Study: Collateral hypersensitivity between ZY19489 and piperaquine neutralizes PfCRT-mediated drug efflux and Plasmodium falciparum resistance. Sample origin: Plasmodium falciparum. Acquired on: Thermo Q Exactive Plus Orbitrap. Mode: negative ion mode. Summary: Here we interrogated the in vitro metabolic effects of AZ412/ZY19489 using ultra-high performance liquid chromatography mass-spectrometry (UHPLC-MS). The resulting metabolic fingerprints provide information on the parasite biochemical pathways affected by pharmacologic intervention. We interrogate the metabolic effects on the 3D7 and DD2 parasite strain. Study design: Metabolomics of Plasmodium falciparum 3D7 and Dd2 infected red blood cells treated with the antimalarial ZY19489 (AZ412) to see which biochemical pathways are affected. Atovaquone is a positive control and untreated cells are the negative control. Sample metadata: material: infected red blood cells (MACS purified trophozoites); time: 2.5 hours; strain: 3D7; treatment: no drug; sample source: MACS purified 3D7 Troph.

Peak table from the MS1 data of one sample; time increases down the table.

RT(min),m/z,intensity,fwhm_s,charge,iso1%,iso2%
0.17,219.144,9.0e4,4,-,-,-
0.31,219.144,7.5e4,7,-,-,-
0.39,155.072,5.2e5,74,-,-,-
0.39,219.144,7.7e4,15,-,-,-
0.44,87.047,6.6e4,3,-,-,-
0.75,134.048,5.1e5,106,-,-,-
0.80,300.128,5.6e4,35,-,-,-
0.84,219.144,8.6e4,73,-,-,-
0.85,201.026,5.3e5,5,1,6,14
0.85,187.010,1.3e5,4,1,10,-
0.85,202.027,6.3e4,5,-,-,-
0.88,283.029,1.1e5,9,-,-,-
0.91,127.002,4.6e5,4,1,4,-
0.96,209.005,3.6e5,9,1,7,-
0.98,141.005,5.6e4,4,-,-,-
0.99,141.035,7.8e4,4,-,-,-
0.99,141.029,7.5e4,4,-,-,-
1.05,209.005,3.0e5,3,-,-,-
1.11,141.014,1.6e5,5,-,-,-
1.11,141.034,8.7e4,5,-,-,-
1.13,306.982,1.0e5,22,-,-,-
1.13,619.022,1.0e5,15,1,21,-
1.14,373.012,3.3e5,21,1,11,-
1.14,225.025,1.0e5,17,-,-,-
1.14,141.062,6.2e4,19,-,-,-
1.15,169.049,3.4e5,23,1,8,-
1.15,500.978,1.5e5,11,-,-,-
1.15,404.005,1.5e5,12,-,-,-
1.15,333.055,1.1e5,13,-,-,-
1.15,634.996,7.3e4,14,-,-,-
1.15,174.957,6.6e4,5,-,-,-
1.15,145.098,5.6e4,16,-,-,-
1.15,140.778,5.4e4,8,-,-,-
1.16,455.015,1.9e5,19,-,-,-
1.16,486.008,1.2e5,10,-,-,-
1.16,732.018,9.7e4,8,-,-,-
1.17,210.000,6.6e4,11,-,-,-
1.18,238.994,5.4e5,16,-,-,-
1.18,127.002,4.7e5,22,-,-,-
1.18,797.044,2.7e5,8,1,24,-
1.18,127.997,2.1e5,8,-,-,-
1.18,537.018,1.9e5,18,1,12,-
1.18,336.972,1.3e5,13,-,-,-
1.18,251.052,1.3e5,19,-,-,-
1.18,388.986,1.1e5,19,-,-,-
1.18,415.059,7.8e4,13,-,-,-
1.18,292.003,7.1e4,8,-,-,-
1.18,716.999,6.5e4,15,-,-,-
1.19,731.015,4.8e5,8,-,-,-
1.19,291.008,4.2e5,23,1,9,-
1.19,582.982,2.0e5,9,1,18,-
1.19,746.989,1.5e5,8,-,-,-
1.19,552.992,9.9e4,15,-,-,-
1.19,158.989,9.9e4,17,-,-,-
1.19,404.999,9.5e4,10,-,-,-
1.19,487.002,6.0e4,12,-,-,-
1.20,308.209,4.1e5,142,-,-,-
1.20,141.020,2.0e5,6,1,17,-
1.20,418.975,1.7e5,11,-,-,-
1.20,664.985,1.6e5,11,-,-,-
1.20,248.187,1.5e5,143,1,14,-
1.20,141.029,1.4e5,6,-,-,-
1.20,701.025,9.4e4,13,-,-,-
1.20,141.022,5.4e4,3,-,-,-
1.21,173.105,3.0e5,6,1,7,-
1.21,250.167,2.3e5,5,1,10,-
1.21,236.066,1.0e5,4,-,-,-
1.21,470.989,9.5e4,18,-,-,-
1.21,157.994,6.1e4,18,-,-,-
1.22,154.063,1.7e5,6,-,-,-
1.22,255.108,1.2e5,5,-,-,-
1.22,184.059,9.8e4,4,-,-,-
1.22,337.112,6.1e4,5,-,-,-
1.22,263.098,5.5e4,6,-,-,-
1.24,141.020,1.1e5,6,-,-,-
1.25,381.011,6.0e4,5,-,-,-
1.26,217.003,2.5e5,6,-,-,-
1.26,299.007,1.0e5,6,-,-,-
1.29,213.050,2.8e5,3,-,-,-
1.29,186.039,1.9e5,4,-,-,-
1.29,156.028,1.2e5,3,-,-,-
1.29,295.053,6.3e4,4,-,-,-
1.30,227.066,3.0e5,4,1,7,-
1.30,113.036,7.6e4,5,-,-,-
1.30,309.069,6.4e4,4,-,-,-
1.31,104.036,2.0e5,5,-,-,-
1.31,313.114,5.5e4,3,-,-,-
1.32,146.065,1.4e5,6,1,15,-
1.32,284.099,9.5e4,4,-,-,-
1.32,391.128,8.8e4,4,-,-,-
1.32,364.117,7.4e4,4,-,-,-
1.32,401.099,7.0e4,4,-,-,-
1.32,305.080,6.8e4,4,-,-,-
1.33,405.144,2.2e5,4,-,-,-
1.33,369.146,1.6e5,4,-,-,-
1.33,335.069,8.5e4,8,-,-,-
1.33,311.110,6.0e4,5,-,-,-
1.34,325.126,2.3e5,8,-,-,-
1.34,513.147,6.1e4,8,-,-,-
1.37,89.024,3.7e5,4,-,-,-
1.37,118.051,2.0e5,8,-,-,-
1.37,130.051,2.0e5,8,-,-,-
1.37,735.273,1.2e5,8,1,29,18
1.38,157.087,4.7e5,2,-,-,-
1.38,88.040,5.6e4,10,-,-,-
1.39,237.086,2.3e5,6,-,-,-
1.39,237.117,1.0e5,3,-,-,-
1.39,149.046,7.0e4,8,-,-,-
1.40,238.089,2.0e5,9,-,-,-
1.40,225.062,2.0e5,10,1,10,-
1.40,237.067,9.7e4,6,-,-,-
1.40,359.121,9.4e4,6,-,-,-
1.40,237.053,9.3e4,7,-,-,-
1.41,89.024,4.8e5,8,-,-,-
1.41,161.046,4.3e5,9,-,-,-
1.41,113.025,3.0e5,8,-,-,-
1.41,143.035,2.7e5,8,1,6,-
1.41,119.035,2.6e5,8,-,-,-
1.41,713.291,2.3e5,7,1,35,13
1.41,238.092,2.3e5,9,-,-,-
1.41,101.025,2.1e5,9,-,-,-
1.41,240.091,1.4e5,9,-,-,-
1.41,340.199,1.1e5,96,-,-,-
1.41,237.119,1.0e5,2,-,-,-
1.41,237.065,1.0e5,5,-,-,-
1.41,131.035,9.7e4,9,-,-,-
1.41,215.033,7.0e4,13,-,-,-
1.41,237.082,5.9e4,4,-,-,-
1.42,237.098,1.7e5,9,-,-,-
1.42,237.130,9.2e4,8,-,-,-
1.43,309.212,7.1e4,137,-,-,-
1.44,241.093,1.4e5,7,-,-,-
1.45,600.222,6.3e4,5,-,-,-
1.45,237.055,6.0e4,6,-,-,-
1.47,658.258,1.6e5,6,1,26,-
1.48,616.211,5.7e4,5,-,-,-
1.49,378.112,3.4e5,6,1,10,6
1.49,422.144,1.2e5,7,1,14,-
1.50,320.076,1.9e5,7,-,-,-
1.51,561.178,7.7e4,5,-,-,-
1.52,151.061,8.9e4,10,-,-,-
1.54,281.032,1.0e5,8,-,-,-
1.55,228.065,3.9e5,11,1,6,-
1.55,425.147,1.3e5,7,1,17,-
1.56,323.079,3.5e5,8,1,27,-
1.58,222.015,1.2e5,10,-,-,-
1.58,156.991,8.2e4,25,-,-,-
1.62,142.020,6.8e4,74,-,-,-
1.64,127.002,6.5e4,71,-,-,-
1.66,195.088,5.4e5,9,1,8,-
1.68,223.083,2.7e5,9,1,9,-
1.69,163.062,2.7e5,10,1,7,-
1.69,209.067,8.3e4,8,-,-,-
1.73,198.075,1.2e5,6,-,-,-
1.78,239.129,8.6e4,69,1,16,-
1.81,115.077,2.6e5,326,-,-,-
1.83,219.144,7.4e4,23,-,-,-
1.83,211.002,5.8e4,10,-,-,-
1.86,128.072,7.2e4,7,-,-,-
1.87,415.185,6.4e4,9,1,22,-
1.95,225.099,1.5e5,8,1,9,-
1.95,165.077,1.2e5,7,-,-,-
1.96,217.003,4.6e5,119,-,-,-
2.06,239.129,6.8e4,7,-,-,-
2.08,168.067,5.5e4,21,-,-,-
2.15,239.129,7.0e4,14,-,-,-
2.15,230.047,6.0e4,7,-,-,-
2.20,219.144,6.2e4,8,-,-,-
2.35,300.128,5.9e4,55,-,-,-
2.56,387.119,8.0e4,24,-,-,-
2.61,186.078,5.4e4,11,-,-,-
2.65,280.141,7.6e4,18,-,-,-
2.66,220.119,6.8e4,35,-,-,-
2.69,212.091,1.5e5,8,1,9,-
2.69,226.076,1.0e5,8,-,-,-
2.69,198.075,7.0e4,9,-,-,-
2.69,283.164,5.8e4,5,-,-,-
2.91,212.091,1.5e5,9,1,11,-
2.91,226.076,1.2e5,8,-,-,-
2.93,198.075,7.4e4,9,-,-,-
3.05,262.070,7.0e4,7,-,-,-
3.05,276.055,6.6e4,7,-,-,-
3.14,219.144,6.5e4,19,-,-,-
3.19,189.052,9.5e4,7,-,-,-
3.21,239.129,7.2e4,65,1,22,-
3.33,219.144,5.4e4,3,-,-,-
3.40,202.988,1.3e5,113,-,-,-
3.43,225.018,5.6e4,7,-,-,-
3.44,239.033,1.4e5,8,1,8,-
3.45,219.144,7.1e4,10,-,-,-
3.54,228.050,1.5e5,19,-,-,-
3.55,244.014,9.3e4,21,-,-,-
3.58,146.027,6.2e4,5,-,-,-
3.59,160.936,3.7e5,94,-,-,-
3.59,146.049,1.7e5,9,-,-,-
3.59,245.972,1.6e5,10,-,-,-
3.59,146.064,1.0e5,3,-,-,-
3.59,159.939,9.3e4,61,-,-,-
3.59,219.144,7.5e4,64,-,-,-
3.60,148.050,2.3e5,10,-,-,-
